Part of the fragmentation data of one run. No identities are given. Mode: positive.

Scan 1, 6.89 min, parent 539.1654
Very strong (above 70% of base peak)	539.1624
Medium (10-30%)	264.2683	265.2712	281.0487	282.0500	283.0483	284.0492	418.0362	506.1082	521.5111	522.1338
Weak (below 10%)	147.0678	148.0654	149.0638	221.0786	222.0825	223.0816	236.2377	237.2381	266.0212	268.0196	282.2793	283.2818	299.0751	326.9576	327.9619	328.9631	329.9619	342.0173	343.0155	344.0164	416.0398	417.0337	503.5073	505.1077	520.5088

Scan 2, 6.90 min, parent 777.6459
Very strong (above 70% of base peak)	184.0731	592.5678
Strong (30-70%)	361.2747	362.2762	387.2890	388.2913	636.5412
Medium (10-30%)	389.3035	390.2808	390.3094	391.2797	416.2923	417.2972	719.5766
Weak (below 10%)	185.0769	414.3062	591.5721	635.5330	759.5482

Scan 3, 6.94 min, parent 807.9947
Very strong (above 70% of base peak)	184.0726	749.5833	790.6360
Strong (30-70%)	625.5158	628.5413	628.5833
Medium (10-30%)	312.2347	385.2734	592.5688	603.5255	610.5151	610.5450	610.5768	625.5350	628.6312	652.5160	749.4881	749.5200	749.6252	775.5955
Weak (below 10%)	146.9761	175.1512	185.0737	294.2326	311.2361	386.2627	465.2471	624.5805	625.4927	627.6337	628.4985	652.5486	666.5365	748.5597	750.5854	790.5867

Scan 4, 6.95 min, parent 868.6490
Very strong (above 70% of base peak)	683.5947	810.6008
Medium (10-30%)	184.0731
Weak (below 10%)	608.6262	624.6310	625.6309	626.6358	727.5720	786.6849	788.6916

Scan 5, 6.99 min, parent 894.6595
Very strong (above 70% of base peak)	836.6146
Strong (30-70%)	709.6115
Weak (below 10%)	184.0731	632.6497	634.6353	650.6359	651.6537	652.6472	720.5827	753.5938	796.6562	796.6814	812.6804	814.6761	814.7036	814.7335	836.4817

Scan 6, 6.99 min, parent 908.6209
Very strong (above 70% of base peak)	908.6249
Strong (30-70%)	605.5493
Medium (10-30%)	648.6237	666.6407	793.6796	828.6885
Weak (below 10%)	220.0339	286.0639	304.0774	368.3925	613.6052	630.6220	631.6193	649.6093	649.6262	723.5460	734.5784	777.6016	793.7233	808.6681	808.7286	810.6497	810.6805	810.7113	811.6802	824.5757	824.6074	849.5997	850.6276	854.6014	872.6075	890.5952	890.6281	891.5477	891.6375	891.6931

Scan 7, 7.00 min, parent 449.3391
Very strong (above 70% of base peak)	59.0633	449.3402
Weak (below 10%)	140.1465

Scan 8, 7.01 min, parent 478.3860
Very strong (above 70% of base peak)	88.1133	478.3816
Medium (10-30%)	371.0954	461.4586
Weak (below 10%)	121.1023	167.9912	211.1411	396.4232

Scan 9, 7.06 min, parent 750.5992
Very strong (above 70% of base peak)	750.6031
Strong (30-70%)	553.5096
Medium (10-30%)	313.2743	314.2783	315.2802	552.5057	571.5222
Weak (below 10%)	184.0735	185.0770	186.0793	187.0819	285.2440	286.2482	342.3073	343.3116	359.2610	361.2734	364.2614	387.2885	390.2783	392.2907	484.2929	551.5026	569.5190	570.5161	609.5258	732.5674	733.5750	748.2173

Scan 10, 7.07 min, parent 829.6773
Very strong (above 70% of base peak)	829.6717
Medium (10-30%)	184.0730	771.6071
Weak (below 10%)	185.0763	264.2714	265.2700	601.6171	631.6163	631.6345	648.6062	649.6274	666.6673	667.6426	746.5681	746.6073	769.5679	770.6099	811.6803

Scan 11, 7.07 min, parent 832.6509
Very strong (above 70% of base peak)	774.5988
Strong (30-70%)	832.6456
Medium (10-30%)	184.0737
Weak (below 10%)	649.5098	747.5981	773.5060

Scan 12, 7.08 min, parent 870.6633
Very strong (above 70% of base peak)	685.6121
Medium (10-30%)	812.6155
Weak (below 10%)	184.0737

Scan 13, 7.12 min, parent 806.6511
Very strong (above 70% of base peak)	788.6379
Strong (30-70%)	626.5857	806.6440
Medium (10-30%)	262.2532	608.5772	665.5502	748.6104
Weak (below 10%)	184.0733	250.2551	264.2678	280.2616	596.5806	610.5882	644.5994	747.6061

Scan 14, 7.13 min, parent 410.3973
Very strong (above 70% of base peak)	410.3999
Strong (30-70%)	310.3500
Weak (below 10%)	149.0193	150.0265	171.1399	254.2859	282.3022	282.3212	322.3119	324.3605	324.3714	340.3477	340.3750	350.3658	350.3903	357.2735	368.3763	368.3909	393.2757	393.3040	393.3678	393.3818

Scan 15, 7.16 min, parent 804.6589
Very strong (above 70% of base peak)	746.6041
Strong (30-70%)	804.6518
Medium (10-30%)	184.0729
Weak (below 10%)	605.5442	619.5656	663.5682	703.5474

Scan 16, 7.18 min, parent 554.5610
Very strong (above 70% of base peak)	536.5302
Strong (30-70%)	265.2718
Medium (10-30%)	264.2683	266.2749
Weak (below 10%)	252.2683	253.2710	254.2710	271.2818	282.2816	283.2837	284.2847	505.5227	506.5216	518.5212	534.5224	535.5222

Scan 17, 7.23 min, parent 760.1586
Very strong (above 70% of base peak)	184.0733
Weak (below 10%)	86.0981	125.0001	185.0762	741.6176	742.6318

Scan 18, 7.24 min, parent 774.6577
Very strong (above 70% of base peak)	756.6227
Strong (30-70%)	184.0735
Medium (10-30%)	339.2900	576.5637	577.5201	594.5743
Weak (below 10%)	185.0750	264.2681	265.2720	266.2758	313.2746	341.3057	564.5594	574.5521	575.5590	578.5746	592.5651	593.5696	595.5323	731.4965

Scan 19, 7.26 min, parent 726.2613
Very strong (above 70% of base peak)	339.2934
Strong (30-70%)	388.2624	585.5189
Medium (10-30%)	337.2675	392.2893	611.5439
Weak (below 10%)	121.0994	388.2750

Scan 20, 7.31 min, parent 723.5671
Very strong (above 70% of base peak)	582.5461	723.5660
Medium (10-30%)	580.5389	581.5414
Weak (below 10%)	579.5366

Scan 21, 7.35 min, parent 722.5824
Very strong (above 70% of base peak)	581.5419
Medium (10-30%)	579.5353	580.5342
Weak (below 10%)	254.2585	607.5681

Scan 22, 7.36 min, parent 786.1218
Very strong (above 70% of base peak)	184.0736
Weak (below 10%)	86.0967	125.0001	185.0768	588.5894	604.6127	606.5937	624.6001	728.5698	761.6470	767.6369	767.6719	768.6351	783.6529	784.1690	786.1231

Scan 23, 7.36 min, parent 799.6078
Very strong (above 70% of base peak)	781.6392
Strong (30-70%)	619.5832
Medium (10-30%)	601.5755	658.5768
Weak (below 10%)	184.0727	250.2533	262.2525	263.2567	264.2684	356.3546	589.5780	600.5764	602.5986	603.5884	618.5886	637.5946	656.5652	657.5748	764.6393	780.6374	782.6556	788.6241

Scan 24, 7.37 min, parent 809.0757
Very strong (above 70% of base peak)	628.6060
Strong (30-70%)	184.0745	264.2722
Medium (10-30%)	265.2792	625.5756	626.5803	628.5710	629.5623	630.6269	646.5984	646.6152	647.5925	647.6282	668.5714	750.5111	750.5634	750.5864	790.6580
Weak (below 10%)	252.2590	262.2447	616.5761	627.5912	629.6012	645.6068	749.6027

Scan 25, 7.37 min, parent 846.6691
Very strong (above 70% of base peak)	788.6181
Strong (30-70%)	661.6138
Medium (10-30%)	184.0735

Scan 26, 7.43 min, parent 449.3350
Very strong (above 70% of base peak)	449.3351
Strong (30-70%)	59.0633
Weak (below 10%)	140.1404	179.2080	326.3911	419.3405

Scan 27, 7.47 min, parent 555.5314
Very strong (above 70% of base peak)	313.2765	537.5233
Medium (10-30%)	555.5357
Weak (below 10%)	57.0354	257.2584	265.2699	285.2465	300.2909	497.4763	538.5493

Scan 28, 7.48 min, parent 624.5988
Very strong (above 70% of base peak)	606.5825	624.5995
Medium (10-30%)	264.2699	588.5768
Weak (below 10%)	59.0634	236.2393	238.2480	250.2522	252.2661	254.2484	263.2321	282.2614	282.2805	327.2398	327.2573	342.3455	353.2439	353.2800	379.2706	379.2873	381.2941	519.4242	519.4572	547.4800	548.5197	548.5535	560.5822	576.5819	589.5032	607.4161	607.5379

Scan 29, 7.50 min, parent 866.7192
Very strong (above 70% of base peak)	866.7178
Medium (10-30%)	628.6017	790.6586
Weak (below 10%)	59.0637	184.0738	262.2536	264.2686	610.5915	646.6160	808.6672	863.9459

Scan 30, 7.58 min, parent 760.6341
Very strong (above 70% of base peak)	184.0730
Strong (30-70%)	563.5413	581.5513
Medium (10-30%)	313.2738	339.2896	580.5931	598.6057	619.5669
Weak (below 10%)	124.9999	185.0752	311.2594	578.5894	579.5934	596.5984	597.5994	758.1725

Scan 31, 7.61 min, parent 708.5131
Very strong (above 70% of base peak)	708.5114
Strong (30-70%)	607.3925	663.4537
Medium (10-30%)	495.2655	551.3292
Weak (below 10%)	383.1405	439.2025

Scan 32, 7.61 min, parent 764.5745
Very strong (above 70% of base peak)	764.5732
Strong (30-70%)	663.4538
Medium (10-30%)	102.1288	551.3306	607.3925
Weak (below 10%)	60.0832	101.1075	184.0739	185.0769	262.2522	439.2017	495.2652	579.5344	762.1256

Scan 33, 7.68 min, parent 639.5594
Very strong (above 70% of base peak)	621.5997
Medium (10-30%)	264.2693	265.2718	603.5906	604.5298
Weak (below 10%)	252.2690	253.2740	282.2807	283.2854	337.2732	338.2770	339.2824	340.2908	341.2957	342.2955	356.3505	591.5890	620.5980	622.5319

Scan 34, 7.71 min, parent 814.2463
Very strong (above 70% of base peak)	184.0740
Medium (10-30%)	185.0768
Weak (below 10%)	86.0987	125.0010	795.6738	796.6752	811.0842	812.0793

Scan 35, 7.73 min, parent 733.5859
Very strong (above 70% of base peak)	733.5845
Medium (10-30%)	340.2940	341.2959	592.5694
Weak (below 10%)	294.3159	295.3195	308.3047	309.3062	339.2895	342.2980	392.2933	393.2953	394.2985	395.3020	463.3010	464.3027	465.3077	590.5624	591.5654	715.5752	731.2421

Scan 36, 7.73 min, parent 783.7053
Very strong (above 70% of base peak)	603.5897
Strong (30-70%)	264.2691	621.5999
Medium (10-30%)	265.2726	591.5893	602.5862	605.6054	642.5881
Weak (below 10%)	252.2696	253.2721	282.2790	283.2830	356.3520	357.3539	590.5862	604.6021	620.5960	765.6423	781.1491

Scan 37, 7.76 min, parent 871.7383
Very strong (above 70% of base peak)	813.6832
Medium (10-30%)	184.0736	871.7305
Weak (below 10%)	686.6141

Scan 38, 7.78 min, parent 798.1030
Very strong (above 70% of base peak)	779.6547
Strong (30-70%)	617.6055	780.6611
Medium (10-30%)	262.2517	263.2582	599.5897	617.6374	635.6142	636.6282	657.5886
Weak (below 10%)	184.0776	250.2521	251.2549	263.2756	280.2576	354.3840	391.2852	598.6107	599.5641	599.6251	600.5908	600.6040	601.6188	602.5828	602.6147	604.5818	616.5813	616.6068	618.5974	618.6182	618.6421	620.6045	656.5732	657.5588	780.7087	798.1110

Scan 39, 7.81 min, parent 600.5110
Very strong (above 70% of base peak)	327.2544	383.3185
Strong (30-70%)	355.2868	439.3803	495.4428
Medium (10-30%)	411.3454	467.4095	583.4781
Weak (below 10%)	57.0724	95.0856	183.1762	211.2015	239.2364	252.2675	277.2094	281.2457	295.2310	309.2349	309.2522	309.2733	371.2136	415.2533	453.3641	467.4402	495.3800	523.4648	523.4847	550.6528	565.5172	583.5143	598.6176

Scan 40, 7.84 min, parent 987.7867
Very strong (above 70% of base peak)	813.6896
Medium (10-30%)	175.1200	184.0741
Weak (below 10%)	176.1241	324.3200	354.0387	645.6212	795.6785	813.6396	814.7274	843.6573	850.6595	886.6093	893.5741	927.6008	929.6591	929.7289

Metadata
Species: Mus musculus
Run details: time: 24 weeks of age; treatment: high-fat diet plus streptozotocin; material: dorsal root ganglia; strain: C57BL/6
Study: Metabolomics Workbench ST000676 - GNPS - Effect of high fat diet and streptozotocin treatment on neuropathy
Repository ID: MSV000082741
